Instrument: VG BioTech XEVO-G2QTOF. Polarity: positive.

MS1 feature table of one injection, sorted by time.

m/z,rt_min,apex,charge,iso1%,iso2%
109.022,9.34,3.1e2,-,-,-
182.985,9.34,6.6e2,-,-,-
186.984,9.34,3.5e2,-,-,-
141.961,9.35,3.5e2,-,-,-
110.521,9.36,3.4e2,-,-,-
112.519,9.38,5.7e2,-,-,-
130.967,9.38,3.7e2,-,-,-
186.980,9.38,3.2e2,-,-,-
154.991,9.39,2.9e2,-,-,-
110.523,9.40,3.1e2,-,-,-
113.017,9.41,3.6e2,-,-,-
156.991,9.42,2.8e2,-,-,-
186.981,9.42,4.5e2,-,-,-
141.983,9.42,3.6e2,-,-,-
140.995,9.42,3.4e2,-,-,-
109.022,9.42,2.7e2,-,-,-
130.965,9.43,2.8e2,-,-,-
141.958,9.43,5.1e2,-,-,-
113.018,9.43,3.8e2,-,-,-
223.990,9.44,4.7e2,-,-,-
130.968,9.44,4.6e2,-,-,-
223.985,9.44,3.6e2,-,-,-
113.015,9.45,2.9e2,-,-,-
110.520,9.46,3.1e2,-,-,-
139.988,9.46,5.5e2,-,-,-
186.987,9.46,3.1e2,-,-,-
100.509,9.46,2.8e2,-,-,-
182.961,9.46,2.9e2,-,-,-
141.983,9.47,2.8e2,-,-,-
182.986,9.47,5.5e2,-,-,-
200.204,9.47,3.2e2,-,-,-
199.991,9.47,2.8e2,-,-,-
158.000,9.48,3.0e2,-,-,-
186.981,9.48,4.3e2,-,-,-
182.984,9.48,4.7e2,-,-,-
113.017,9.49,4.7e2,-,-,-
182.986,9.50,4.6e2,-,-,-
154.989,9.50,3.2e2,-,-,-
158.005,9.51,3.3e2,-,-,-
110.520,9.51,3.0e2,-,-,-
223.990,9.51,2.9e2,-,-,-
182.983,9.51,3.2e2,-,-,-
186.957,9.52,6.6e2,-,-,-
112.519,9.52,4.6e2,-,-,-
130.966,9.52,2.9e2,-,-,-
195.994,9.52,3.4e2,-,-,-
140.995,9.52,2.8e2,-,-,-
223.985,9.53,3.0e2,-,-,-
110.523,9.53,4.2e2,-,-,-
182.986,9.53,5.5e2,-,-,-
182.964,9.55,2.7e2,-,-,-
141.959,9.55,5.6e2,-,-,-
186.984,9.55,3.4e2,-,-,-
143.959,9.56,2.9e2,-,-,-
154.994,9.57,2.9e2,-,-,-
110.520,9.58,3.0e2,-,-,-
223.990,9.59,3.4e2,-,-,-
141.985,9.59,2.9e2,-,-,-
186.957,9.61,6.8e2,-,-,-
182.985,9.61,5.2e2,-,-,-
131.531,9.61,2.9e2,-,-,-
139.988,9.62,6.9e2,-,-,-
156.992,9.63,2.9e2,-,-,-
113.017,9.64,4.0e2,-,-,-
186.961,9.64,3.9e2,-,-,-
195.995,9.64,2.8e2,-,-,-
112.518,9.65,5.1e2,-,-,-
100.511,9.65,2.9e2,-,-,-
156.989,9.66,2.9e2,-,-,-
182.960,9.66,2.7e2,-,-,-
223.991,9.66,3.5e2,-,-,-
110.519,9.67,3.8e2,-,-,-
186.955,9.67,6.2e2,-,-,-
186.981,9.67,4.6e2,-,-,-
223.988,9.68,3.5e2,-,-,-
186.984,9.69,3.3e2,-,-,-
154.990,9.69,3.8e2,-,-,-
100.510,9.71,2.8e2,-,-,-
186.985,9.71,5.1e2,-,-,-
113.019,9.71,3.5e2,-,-,-
112.517,9.72,3.4e2,-,-,-
131.533,9.73,3.3e2,-,-,-
223.990,9.73,3.2e2,-,-,-
186.957,9.74,5.7e2,-,-,-
141.984,9.74,3.7e2,-,-,-
113.017,9.75,5.6e2,-,-,-
171.148,9.76,2.8e2,-,-,-
113.015,9.76,3.1e2,-,-,-
154.989,9.77,2.8e2,-,-,-
182.963,9.77,3.4e2,-,-,-
131.535,9.77,3.4e2,-,-,-
223.988,9.79,4.0e2,-,-,-
112.519,9.79,5.0e2,-,-,-
140.994,9.79,5.3e2,-,-,-
163.112,9.80,3.8e2,-,-,-
158.002,9.80,2.8e2,-,-,-
141.959,9.80,5.1e2,-,-,-
186.985,9.80,3.0e2,-,-,-
219.175,9.81,3.7e2,-,-,-
154.990,9.81,3.2e2,-,-,-
